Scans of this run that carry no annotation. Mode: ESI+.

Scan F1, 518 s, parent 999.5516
mz, Height
226.9509, 133
261.1473, 79
263.1943, 64
265.9702, 58
333.1658, 75
335.1901, 133
337.1057, 999
337.1961, 90
338.1078, 376
339.1073, 79
347.3125, 67
357.2880, 63
430.9096, 68
487.2818, 96
513.3349, 59
685.4337, 265
686.4297, 95
687.4484, 61
713.4540, 87
764.5759, 92
931.6649, 61
997.7087, 87

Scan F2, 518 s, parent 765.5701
mz, Height
226.9484, 90
265.9630, 48
283.1571, 52
294.9384, 71
353.1928, 47
354.0787, 47
362.9207, 61
405.2526, 60
430.9199, 49
563.4573, 51
699.4738, 95
729.1351, 50
740.8281, 47
743.8242, 58
744.8364, 47
753.1160, 48
761.5455, 174
761.5907, 95
761.7080, 51
763.5327, 136
764.0388, 55
765.5692, 999

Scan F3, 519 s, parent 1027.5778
mz, Height
217.9226, 48
226.9467, 80
243.1015, 73
252.8804, 48
319.1928, 44
351.2069, 67
363.2445, 45
365.1362, 999
366.1380, 185
367.1436, 62
367.2097, 55
401.9486, 44
492.3513, 48
566.9080, 49
632.4270, 56
685.4358, 161
686.4330, 89
767.5581, 55
960.6685, 43
997.6716, 50
1025.6863, 85
1025.7401, 73

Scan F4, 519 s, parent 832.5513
mz, Height
100.9607, 130
115.1113, 171
226.9478, 151
249.1722, 121
312.2219, 114
354.2394, 121
354.9321, 123
417.2327, 130
475.2705, 151
476.3477, 134
487.3254, 119
545.3114, 119
577.8786, 121
632.4249, 156
661.4370, 178
764.5692, 999
765.5713, 843
766.5710, 369
798.5509, 119
829.5941, 222
829.6672, 147
830.5798, 244

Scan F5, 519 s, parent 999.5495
mz, Height
159.0982, 108
226.9528, 194
333.1723, 116
333.2050, 144
336.2327, 116
337.1008, 999
338.1032, 207
339.1084, 120
377.2325, 104
527.3186, 104
554.3857, 104
661.4583, 184
685.4388, 205
686.4348, 112
687.4343, 116
715.4816, 207
764.5779, 116
776.5643, 129
806.1154, 125
995.6264, 135
995.6938, 180
997.7232, 207

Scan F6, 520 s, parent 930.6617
mz, Height
135.0072, 170
149.1266, 167
197.9834, 158
264.1826, 167
265.0009, 161
265.9559, 224
267.1569, 284
309.9846, 170
351.2744, 161
362.9238, 189
553.3900, 176
601.4520, 158
645.3889, 189
674.4962, 167
843.5847, 227
844.0957, 154
902.2510, 161
927.6428, 533
928.5955, 208
928.6647, 665
928.8582, 189
930.6638, 999

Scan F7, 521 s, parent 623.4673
mz, Height
135.0049, 104
146.9129, 118
193.1241, 112
209.0759, 133
211.0939, 500
212.0962, 116
216.9177, 196
233.0720, 108
313.1813, 349
314.1827, 145
317.1661, 122
379.2479, 108
437.3027, 108
553.3915, 667
554.3911, 202
555.3896, 130
556.4044, 112
603.5166, 110
620.4556, 410
621.4508, 662
621.6128, 112
623.4644, 999

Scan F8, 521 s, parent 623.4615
mz, Height
107.1035, 112
145.1006, 97
149.1360, 90
181.9706, 90
209.0819, 309
210.0815, 93
211.0930, 161
235.0886, 93
263.1907, 110
287.1426, 102
313.1844, 119
340.3507, 124
379.2665, 90
435.1671, 102
467.3200, 91
499.2139, 91
553.3904, 181
570.7444, 104
620.4570, 243
621.4511, 999
621.5098, 99
623.4626, 391

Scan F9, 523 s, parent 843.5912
mz, Height
214.1492, 27
226.9482, 27
265.9648, 23
365.0810, 18
430.9092, 34
585.3220, 22
601.4507, 26
602.4518, 20
643.4269, 39
644.4167, 21
775.5718, 18
779.4141, 28
785.5225, 21
839.5919, 17
839.8965, 16
840.5559, 26
840.6025, 18
841.2666, 16
841.5638, 70
841.5756, 43
841.6047, 49
843.5924, 999

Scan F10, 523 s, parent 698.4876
mz, Height
144.9717, 39
200.1728, 44
226.9536, 88
285.0707, 41
362.9307, 46
417.2275, 182
418.2240, 38
430.9150, 66
445.2846, 42
457.3749, 39
627.4409, 39
629.5004, 38
630.4181, 40
632.9720, 40
694.8862, 46
694.9840, 63
695.3319, 41
695.4958, 64
695.5344, 69
696.4596, 51
696.5189, 40
698.4824, 999

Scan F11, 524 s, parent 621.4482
mz, Height
129.9920, 16
145.9621, 18
164.9216, 27
188.8176, 16
211.0900, 80
226.9435, 25
259.1671, 17
264.0138, 17
281.1425, 18
289.1508, 16
307.2067, 16
341.1641, 16
347.2266, 16
363.2369, 16
408.2677, 17
433.3485, 18
449.2415, 16
451.3386, 18
553.4752, 15
565.9734, 16
619.4570, 77
621.4490, 999

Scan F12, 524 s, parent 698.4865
mz, Height
161.0679, 15
226.9524, 65
289.2387, 16
362.9257, 20
396.9881, 15
401.2228, 16
417.2241, 24
630.5740, 16
631.4897, 24
632.3661, 17
634.5132, 19
665.4745, 18
669.3657, 17
669.9626, 16
682.4347, 20
694.5285, 21
695.2106, 17
695.4878, 18
695.5418, 17
695.9747, 16
696.1499, 17
698.4868, 999

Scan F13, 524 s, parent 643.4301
mz, Height
85.9551, 62
155.0755, 53
181.8015, 77
207.0733, 53
215.0725, 55
226.8177, 62
233.0760, 875
234.0799, 168
235.1372, 60
312.9562, 62
333.1646, 107
359.2334, 82
361.1850, 54
365.1642, 56
385.2323, 166
387.2151, 62
389.2271, 104
557.4212, 62
578.5568, 63
608.9251, 76
641.4803, 68
643.4290, 999

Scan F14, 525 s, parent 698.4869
mz, Height
158.9645, 8
226.9516, 31
227.9600, 6
265.1133, 7
295.2417, 6
334.0623, 7
417.2219, 20
430.9192, 11
445.2522, 8
626.7278, 7
629.4702, 7
633.4542, 7
640.4471, 7
661.4710, 6
674.1274, 7
694.5035, 7
695.5151, 8
695.9744, 7
696.4443, 11
696.5342, 7
696.7853, 6
698.4846, 999

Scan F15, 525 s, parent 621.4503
mz, Height
129.9952, 105
151.0042, 112
175.1128, 86
211.0910, 273
226.9463, 88
231.1928, 93
253.8865, 105
334.1677, 90
335.1790, 160
339.8588, 92
399.3885, 103
401.2664, 92
412.3922, 88
419.0372, 95
433.3375, 175
434.3497, 112
464.8123, 122
548.1732, 95
618.4394, 133
618.4754, 92
619.4509, 612
621.4489, 999

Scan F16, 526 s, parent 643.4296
mz, Height
120.9829, 167
129.9942, 164
130.0123, 158
221.1483, 154
233.0743, 693
239.9364, 167
286.0649, 158
291.3628, 154
331.1864, 158
333.1665, 164
335.1847, 217
351.2049, 170
385.2343, 271
389.2344, 265
394.2587, 161
523.3159, 161
530.3356, 151
535.3297, 170
606.3807, 167
641.4330, 208
641.4698, 501
643.4315, 999

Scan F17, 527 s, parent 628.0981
mz, Height
174.0651, 75
226.9582, 135
261.1440, 93
316.1630, 77
317.1697, 190
318.1922, 86
341.1663, 94
345.2031, 340
349.2277, 77
365.1339, 72
493.1245, 93
547.4164, 72
569.4979, 71
607.4459, 91
612.1550, 75
623.5381, 83
624.5174, 85
625.3987, 88
625.4439, 75
625.9387, 83
626.5209, 72
628.1006, 999

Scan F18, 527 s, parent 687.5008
mz, Height
173.1510, 140
214.1555, 104
226.9514, 123
231.1855, 140
401.2241, 244
402.2337, 230
403.2412, 117
404.2448, 94
503.3019, 104
504.3572, 100
619.4510, 114
621.4639, 100
667.1345, 148
667.7737, 92
683.4995, 135
683.9645, 216
684.4572, 183
684.4772, 123
684.4909, 220
685.4380, 999
685.4955, 509
685.9444, 110

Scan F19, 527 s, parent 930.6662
mz, Height
158.9645, 92
226.9111, 97
243.9427, 90
265.9730, 95
270.1410, 112
307.1468, 90
374.3151, 90
409.2056, 107
447.9750, 94
459.9053, 95
548.4218, 97
671.4323, 99
688.5089, 94
691.4426, 95
844.0992, 120
917.6010, 92
926.6705, 127
927.6367, 458
927.8576, 109
928.6401, 253
928.6985, 254
930.6632, 999

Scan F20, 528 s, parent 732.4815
mz, Height
226.9534, 168
362.9251, 42
371.2161, 41
417.2249, 55
421.2214, 51
445.2576, 70
532.0244, 44
698.4098, 44
698.4866, 999
698.5806, 47
698.9834, 530
699.4936, 322
699.9930, 96
700.4470, 41
700.4944, 47
704.6710, 40
706.1583, 49
728.7444, 41
729.5283, 132
730.1569, 56
730.5213, 110
730.5834, 41

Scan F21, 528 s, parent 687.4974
mz, Height
117.0884, 182
158.9620, 171
173.1494, 165
174.1544, 233
214.1575, 246
226.9482, 157
231.1967, 130
400.2411, 136
401.2296, 506
402.2368, 268
403.2474, 163
486.3455, 138
487.3166, 145
617.4574, 138
628.8928, 155
683.4973, 163
683.9617, 254
684.4803, 359
684.9658, 138
685.4346, 481
685.4973, 999
685.9221, 134

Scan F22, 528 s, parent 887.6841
mz, Height
90.9805, 103
163.1116, 96
173.1142, 103
226.9522, 137
267.1257, 99
273.1030, 107
283.1248, 94
352.9016, 94
365.1389, 186
372.1678, 99
381.2296, 116
599.3184, 97
601.3370, 122
603.3615, 101
604.3795, 94
628.7283, 101
629.4190, 116
632.4229, 105
771.0400, 101
843.5861, 96
885.6203, 225
887.6793, 999

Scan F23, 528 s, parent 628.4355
mz, Height
115.1158, 93
158.9636, 86
161.1316, 81
217.0557, 96
226.9494, 96
255.7572, 78
289.0166, 80
293.1556, 98
301.1560, 81
318.2137, 98
345.2020, 223
346.2122, 130
347.2218, 174
347.4317, 78
443.3531, 90
458.3249, 93
562.3967, 77
563.4187, 90
610.2922, 83
620.7263, 78
625.4740, 103
628.4380, 999

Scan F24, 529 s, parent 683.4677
mz, Height
173.1526, 141
174.1583, 117
214.1527, 138
216.9203, 129
226.9563, 186
243.1050, 96
265.1131, 101
277.7993, 98
338.0992, 108
375.2123, 133
399.2106, 130
401.2300, 445
402.2397, 181
403.2462, 143
430.3285, 100
603.4097, 96
617.4558, 112
680.4841, 119
680.5562, 100
681.4669, 207
681.5814, 132
683.4684, 999

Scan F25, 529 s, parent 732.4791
mz, Height
180.1029, 37
226.9515, 220
295.1495, 59
357.2271, 40
362.9186, 38
445.2501, 39
663.4881, 55
663.5261, 37
664.4612, 51
698.4826, 999
698.5762, 41
698.9882, 934
699.2031, 50
699.4860, 483
699.9942, 212
700.4893, 57
706.4925, 38
729.5228, 139
729.8130, 37
730.0343, 77
730.5238, 97
730.8351, 40

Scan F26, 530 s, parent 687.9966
mz, Height
173.1525, 375
185.1327, 245
214.1490, 341
231.1953, 265
301.2293, 210
371.2465, 296
375.2116, 313
401.2299, 427
402.2398, 255
405.2310, 286
429.2580, 238
485.3356, 214
601.4249, 217
667.1282, 348
667.7921, 327
668.6814, 234
684.4736, 327
685.4929, 658
685.9880, 358
686.1382, 999
686.4653, 947
686.4964, 627

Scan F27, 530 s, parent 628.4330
mz, Height
120.8911, 75
130.9869, 51
135.1131, 48
226.9549, 58
233.0774, 48
265.9526, 51
317.1562, 47
317.2129, 49
331.1720, 57
344.1899, 60
345.2044, 150
347.2229, 92
359.8598, 48
398.3481, 46
560.3450, 65
596.2774, 60
597.9052, 46
610.0786, 48
625.4612, 79
625.9466, 63
626.4600, 80
628.4360, 999

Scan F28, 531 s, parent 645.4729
mz, Height
144.9904, 119
168.1129, 111
209.0774, 95
223.1011, 105
226.9490, 141
233.0766, 179
243.1380, 97
307.1140, 115
317.1533, 173
331.1461, 99
333.1617, 137
335.1843, 165
346.2484, 115
353.8042, 107
387.2184, 127
391.2750, 95
439.3683, 93
477.3579, 95
501.3430, 107
643.4507, 135
643.4958, 177
645.4647, 999

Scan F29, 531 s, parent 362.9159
mz, Height
62.9719, 373
105.0317, 333
117.0648, 233
119.0917, 313
128.0178, 226
146.8858, 393
158.9635, 706
163.0675, 213
175.1149, 273
200.1947, 260
226.9466, 999
227.9534, 300
243.0987, 599
276.1695, 226
295.1588, 273
303.1544, 280
305.2226, 300
329.2275, 253
342.7274, 300
360.2177, 393
361.1624, 240
361.2317, 466

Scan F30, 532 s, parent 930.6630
mz, Height
162.0666, 90
226.9549, 180
251.1239, 73
265.9613, 92
327.0422, 78
333.1829, 81
343.2074, 73
430.9240, 97
437.2731, 77
504.3279, 76
566.8987, 76
699.0444, 85
869.0291, 78
926.6324, 128
926.7001, 104
927.6432, 271
927.6646, 153
927.6893, 211
928.6185, 161
928.6292, 90
928.7102, 100
930.6543, 999

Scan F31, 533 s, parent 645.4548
mz, Height
113.0596, 95
129.9906, 191
146.1017, 93
158.9639, 93
159.1200, 126
173.0197, 93
173.1478, 98
185.1335, 111
200.1054, 96
233.0769, 713
234.0791, 309
248.9808, 95
249.1130, 116
291.1870, 106
333.1681, 426
334.1673, 133
389.2298, 227
601.4806, 95
629.0961, 96
642.9572, 95
643.4565, 115
645.4534, 999

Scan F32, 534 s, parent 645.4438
mz, Height
95.0894, 90
96.9531, 96
162.8114, 109
174.1065, 89
223.2321, 106
232.2220, 90
233.0743, 897
234.0779, 111
236.1047, 97
301.2824, 106
333.1670, 236
335.1736, 99
360.2258, 94
361.1924, 125
361.2606, 97
387.1994, 90
389.2338, 261
390.2573, 90
391.2716, 108
626.4342, 90
643.4385, 241
645.4534, 999

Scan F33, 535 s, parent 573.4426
mz, Height
129.9819, 112
161.1323, 193
253.1343, 120
261.1440, 999
262.1441, 120
263.1466, 109
289.1722, 117
302.0539, 112
309.2431, 137
337.1053, 120
338.1210, 148
341.2582, 151
344.1811, 112
411.3611, 307
412.3624, 368
462.2831, 128
518.3430, 126
548.6489, 145
570.0453, 215
570.3945, 156
570.7213, 206
571.0959, 106

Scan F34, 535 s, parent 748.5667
mz, Height
129.9878, 122
187.0714, 120
213.0111, 117
226.9447, 126
251.0846, 185
270.9681, 140
300.0596, 129
323.0418, 122
370.3896, 120
387.2164, 120
420.8762, 126
489.3026, 138
628.4470, 124
702.4963, 124
710.3830, 167
725.1631, 124
745.1530, 124
745.5240, 169
746.0292, 192
746.5221, 329
746.5963, 194
748.5620, 999

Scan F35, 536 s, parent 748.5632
mz, Height
104.9895, 88
124.0571, 82
156.9648, 82
158.9625, 88
314.9592, 92
334.2024, 76
401.2205, 74
463.3238, 108
485.3004, 77
679.5612, 74
693.3409, 117
709.3712, 202
710.3873, 104
711.3739, 86
712.4093, 86
724.8242, 95
725.1607, 108
745.0251, 143
745.1930, 83
745.5253, 330
746.5404, 129
748.5627, 999

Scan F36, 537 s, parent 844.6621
mz, Height
98.1033, 396
158.9640, 648
226.9450, 511
265.9571, 999
401.9418, 396
461.3311, 396
531.3958, 412
551.3969, 404
561.3605, 419
590.3582, 519
699.9702, 450
718.4781, 404
760.4921, 427
796.5516, 526
810.5194, 435
841.2482, 404
841.5677, 435
841.6422, 618
841.6558, 396
841.9170, 404
842.5735, 922
842.6509, 396

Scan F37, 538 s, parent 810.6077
mz, Height
90.9765, 110
158.9626, 158
164.1005, 108
210.1090, 108
224.9708, 95
226.9515, 203
265.1266, 93
265.9647, 287
304.9747, 95
371.2483, 95
372.1591, 102
494.3784, 114
529.2968, 162
529.3537, 130
532.3623, 106
604.8938, 102
664.9285, 104
697.4606, 95
719.1438, 95
741.4832, 95
760.1492, 108
810.6058, 999

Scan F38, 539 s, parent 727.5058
mz, Height
167.8740, 25
262.2518, 45
299.6934, 26
365.1393, 29
386.2413, 25
443.2344, 27
656.4737, 25
659.4706, 61
664.4766, 24
681.8475, 28
685.4320, 61
705.4863, 33
705.8080, 33
713.7353, 25
718.4319, 24
723.5701, 47
724.5707, 41
725.1617, 63
725.4311, 27
725.5125, 79
725.8214, 29
727.5065, 999

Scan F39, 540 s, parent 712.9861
mz, Height
107.9674, 131
174.0330, 151
201.0484, 138
226.9487, 187
265.9566, 207
265.9883, 128
315.1797, 131
355.1525, 202
372.9437, 136
389.2564, 133
401.2306, 177
402.2310, 128
430.2554, 125
457.2976, 149
476.7809, 166
645.4493, 177
645.4978, 156
678.9496, 146
693.6329, 146
709.5075, 128
710.4913, 197
712.9901, 999

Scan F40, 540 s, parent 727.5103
mz, Height
226.9529, 16
262.2524, 13
419.2460, 15
471.2689, 17
510.8375, 13
546.5091, 18
640.4489, 19
659.4680, 20
659.4797, 16
662.4653, 14
685.4426, 27
686.4321, 20
698.9861, 19
706.1552, 20
707.5018, 14
724.8330, 44
725.1732, 60
725.2866, 14
725.5027, 41
725.5811, 18
725.8428, 20
727.5106, 999

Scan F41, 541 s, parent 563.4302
mz, Height
90.9766, 246
119.0835, 109
124.9433, 126
152.8084, 143
158.9661, 120
160.0880, 135
164.1415, 109
217.0838, 126
220.9183, 115
226.9488, 841
255.1847, 123
265.1367, 117
276.2565, 135
293.1415, 163
293.8773, 126
377.2636, 117
525.3391, 126
560.5162, 157
560.6006, 115
561.4296, 323
561.5211, 189
563.4288, 999

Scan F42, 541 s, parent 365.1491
mz, Height
68.9527, 209
88.9416, 213
90.9769, 227
129.9877, 177
133.9901, 245
149.1289, 186
158.9623, 999
184.8902, 241
197.9874, 236
200.1055, 232
226.9517, 468
227.0218, 227
235.1804, 232
243.1000, 427
272.9252, 177
279.1561, 186
317.1686, 200
325.1894, 209
349.1761, 232
362.2453, 195
363.1737, 250
363.2132, 404

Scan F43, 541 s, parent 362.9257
mz, Height
86.8906, 323
90.9796, 384
114.8384, 284
119.0791, 292
129.9900, 330
137.9691, 369
152.1651, 277
157.8442, 284
158.9644, 999
160.9673, 277
184.8902, 307
203.2315, 284
204.9502, 361
208.1022, 353
226.9476, 592
244.1102, 292
257.7610, 369
263.1588, 469
263.8496, 284
277.9380, 400
295.1537, 292
345.1923, 476

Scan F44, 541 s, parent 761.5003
mz, Height
235.1774, 108
430.9233, 140
675.4568, 108
692.5647, 110
726.1474, 103
726.5063, 121
726.9890, 99
727.5033, 999
728.0103, 777
728.5104, 470
728.6144, 103
729.0155, 176
729.5218, 156
754.9359, 112
756.2298, 118
757.5234, 129
757.5482, 101
757.5752, 156
758.5483, 160
759.5541, 360
759.6559, 123
759.8323, 107

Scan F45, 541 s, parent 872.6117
mz, Height
158.9641, 292
226.9487, 999
244.9498, 297
265.9628, 348
266.9725, 569
362.9249, 789
375.2155, 307
387.2278, 287
401.9358, 287
430.9111, 599
469.9219, 389
498.9053, 456
560.5220, 353
566.9012, 441
768.5341, 302
810.6786, 338
838.6473, 318
844.0922, 338
851.8168, 302
869.6672, 569
870.3079, 307
870.6745, 994

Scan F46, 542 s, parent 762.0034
mz, Height
226.9525, 250
294.9459, 80
365.1499, 68
381.2137, 71
422.2410, 122
608.4802, 65
684.7240, 66
690.5224, 76
726.5080, 71
727.5098, 999
728.0103, 343
728.5103, 296
729.0073, 189
729.5153, 141
739.0110, 71
744.1953, 80
744.5731, 71
758.5453, 160
758.5786, 168
759.0622, 80
759.5539, 273
760.0958, 75

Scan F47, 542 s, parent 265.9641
mz, Height
70.0353, 349
72.9370, 407
101.8981, 456
110.8484, 213
129.9858, 417
131.8626, 223
146.9370, 369
198.8839, 271
204.0546, 417
209.0788, 262
231.8576, 485
234.9214, 446
238.1632, 369
239.8430, 437
249.1505, 999
251.1665, 475
260.1803, 611
264.1696, 349

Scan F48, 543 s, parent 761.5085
mz, Height
216.9249, 44
226.9547, 157
243.9455, 49
265.9636, 67
354.0539, 42
362.9226, 45
421.2230, 52
727.5101, 999
727.6183, 68
727.8659, 61
728.0099, 800
728.5107, 170
729.0154, 88
729.1300, 45
738.0300, 44
742.4989, 47
744.4997, 51
757.2338, 45
757.5690, 71
758.5675, 88
758.8211, 47
759.5629, 118

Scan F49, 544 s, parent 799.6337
mz, Height
129.9892, 153
158.9626, 196
161.0272, 87
226.9511, 122
261.1503, 76
305.0201, 83
320.6774, 79
321.8750, 77
368.2202, 89
392.8928, 77
416.3496, 90
430.3006, 79
486.2859, 82
501.2776, 93
503.2945, 99
715.0154, 82
728.0113, 111
777.3771, 99
782.2303, 92
786.0280, 92
797.5770, 92
799.6307, 999

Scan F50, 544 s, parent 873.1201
mz, Height
147.1497, 138
226.9537, 363
265.9656, 330
266.0159, 134
362.9233, 380
401.9406, 252
430.9109, 256
430.9456, 168
469.9276, 157
498.9145, 120
559.5180, 176
655.4714, 118
810.6079, 128
839.5894, 118
843.6030, 134
843.6680, 126
868.5757, 113
869.6241, 275
869.6618, 346
870.1059, 126
870.6499, 223
873.1185, 999

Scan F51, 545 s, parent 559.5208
mz, Height
46.9969, 100
129.9861, 91
177.1277, 87
216.9298, 94
226.9540, 112
234.1230, 112
236.1339, 82
245.0692, 91
248.1420, 98
249.1516, 107
263.1673, 112
288.0886, 94
291.1901, 100
362.0877, 96
371.3026, 100
434.9043, 87
482.2667, 100
499.2480, 103
544.5007, 96
557.4469, 139
557.4874, 173
559.5171, 999

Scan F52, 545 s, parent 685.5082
mz, Height
105.0703, 68
143.0788, 66
161.1347, 64
167.0106, 70
203.1815, 65
226.9508, 154
237.1158, 61
243.9436, 70
254.1134, 65
267.1233, 75
271.0670, 70
375.2158, 114
377.2303, 89
401.2319, 999
402.2363, 352
403.2453, 133
431.2775, 91
602.4254, 63
666.7957, 149
667.1441, 68
682.1537, 66
685.5140, 390

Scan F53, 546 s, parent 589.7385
mz, Height
129.9838, 97
184.8828, 124
260.2392, 115
270.9884, 110
288.2371, 115
298.9318, 110
305.1489, 99
319.1803, 108
333.2045, 134
347.2178, 104
384.9751, 113
396.3175, 110
422.0049, 101
517.3732, 101
541.6138, 113
563.7905, 122
584.4060, 106
586.9204, 159
587.4234, 253
587.4659, 120
587.5484, 120
589.7425, 999

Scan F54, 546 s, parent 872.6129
mz, Height
149.0243, 60
158.9612, 94
197.0732, 64
226.9513, 219
265.9627, 152
337.1008, 74
362.9299, 109
376.9233, 60
430.9145, 144
469.9237, 82
498.9059, 85
559.5357, 128
566.8925, 59
574.7515, 59
848.1633, 62
868.9051, 61
869.6490, 334
870.5950, 121
870.6567, 74
870.6658, 165
870.9723, 60
872.6125, 999

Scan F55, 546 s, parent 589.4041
mz, Height
108.8661, 121
129.9853, 103
251.1251, 117
261.1402, 132
303.1928, 139
305.1709, 198
305.2026, 119
351.2067, 101
356.9052, 110
365.1384, 103
387.1842, 103
422.3415, 106
525.2836, 101
526.1271, 112
554.3320, 114
566.2592, 119
573.4507, 101
586.4352, 156
586.4713, 119
587.4433, 134
587.5359, 117
589.4059, 999

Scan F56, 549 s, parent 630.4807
mz, Height
147.0864, 142
158.9599, 352
218.9277, 145
226.9529, 307
236.9554, 142
317.1697, 999
345.1955, 215
345.2046, 193
345.2587, 179
347.2149, 285
355.3444, 148
487.3137, 137
609.4317, 137
614.6512, 148
627.4498, 321
627.8050, 145
628.0930, 251
628.4351, 491
628.5350, 140
628.7742, 360
628.8391, 170
628.9001, 134

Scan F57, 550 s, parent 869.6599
mz, Height
158.9701, 393
189.2252, 413
226.9532, 999
243.1696, 353
294.9400, 553
308.1559, 460
344.2729, 393
362.9292, 400
382.2080, 386
392.9420, 393
430.9135, 333
587.3969, 340
613.4686, 413
634.8558, 527
659.4655, 373
737.4112, 340
742.2629, 346
860.4101, 366
866.6757, 346
867.6252, 866
867.7359, 559
868.1342, 580

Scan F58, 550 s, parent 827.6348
mz, Height
135.0025, 205
217.0811, 160
218.1136, 172
226.9521, 534
265.9735, 160
305.1336, 151
361.2162, 175
362.9174, 166
489.8619, 160
492.3605, 154
513.3035, 157
517.3682, 199
545.3680, 237
571.3695, 175
660.4453, 175
677.4635, 181
806.9744, 166
823.5867, 160
824.5237, 163
825.5607, 166
825.6464, 433
827.6465, 999

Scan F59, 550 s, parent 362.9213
mz, Height
90.9825, 213
102.1150, 160
123.0435, 261
128.1128, 148
129.8925, 136
158.9620, 730
159.9673, 148
163.0377, 128
163.0732, 180
180.9101, 173
226.9527, 999
250.1464, 152
253.1400, 209
254.1027, 180
277.1794, 189
302.0776, 221
317.2031, 189
320.1423, 132
349.0862, 185
360.2041, 177
361.2183, 160
361.2531, 140

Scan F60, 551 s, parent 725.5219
mz, Height
68.0574, 196
158.9679, 204
231.1995, 196
317.2420, 196
473.3019, 292
549.4231, 196
602.3298, 215
656.2156, 207
660.7161, 215
685.4191, 207
685.4532, 288
686.4373, 250
701.7761, 219
707.2177, 223
721.5798, 200
721.6225, 254
722.5115, 342
722.5676, 204
723.5220, 223
723.5698, 200
723.8864, 238
725.5192, 999

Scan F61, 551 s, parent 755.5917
mz, Height
158.9615, 160
185.1361, 163
207.0966, 134
226.9515, 359
265.9647, 289
350.9389, 139
351.0432, 142
402.2400, 142
471.3054, 183
497.5898, 183
686.5078, 139
724.4819, 178
725.5010, 199
727.5102, 206
738.5135, 145
752.5353, 194
752.5908, 155
753.5493, 248
753.5869, 168
753.6633, 168
754.0329, 227
755.5994, 999

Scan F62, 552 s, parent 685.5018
mz, Height
149.1266, 35
158.9622, 61
184.8876, 36
253.2635, 38
293.1008, 41
329.2543, 35
333.1990, 39
351.1589, 35
357.1989, 40
374.2111, 35
399.2058, 45
401.2296, 999
402.2323, 205
403.2370, 101
608.5392, 38
645.4436, 37
682.4856, 46
683.4219, 49
683.4836, 53
683.5505, 37
683.6058, 55
685.5011, 247

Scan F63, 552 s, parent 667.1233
mz, Height
158.9657, 201
226.9517, 468
227.9463, 183
283.2628, 96
294.9250, 98
311.2921, 207
327.1145, 107
333.9508, 109
354.8389, 131
362.9256, 107
383.2302, 137
430.9275, 213
434.0362, 119
537.9064, 98
663.4800, 111
663.5270, 133
663.7151, 103
663.8073, 103
664.4841, 150
664.9648, 103
665.4638, 301
667.1302, 999

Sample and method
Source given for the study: Homo sapiens
Mass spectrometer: maXis
Preparation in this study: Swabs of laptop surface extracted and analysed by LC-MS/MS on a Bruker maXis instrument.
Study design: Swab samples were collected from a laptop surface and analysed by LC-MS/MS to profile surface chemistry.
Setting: laptop surface
Material: laptop surface swab
Project: laptop v3
Repository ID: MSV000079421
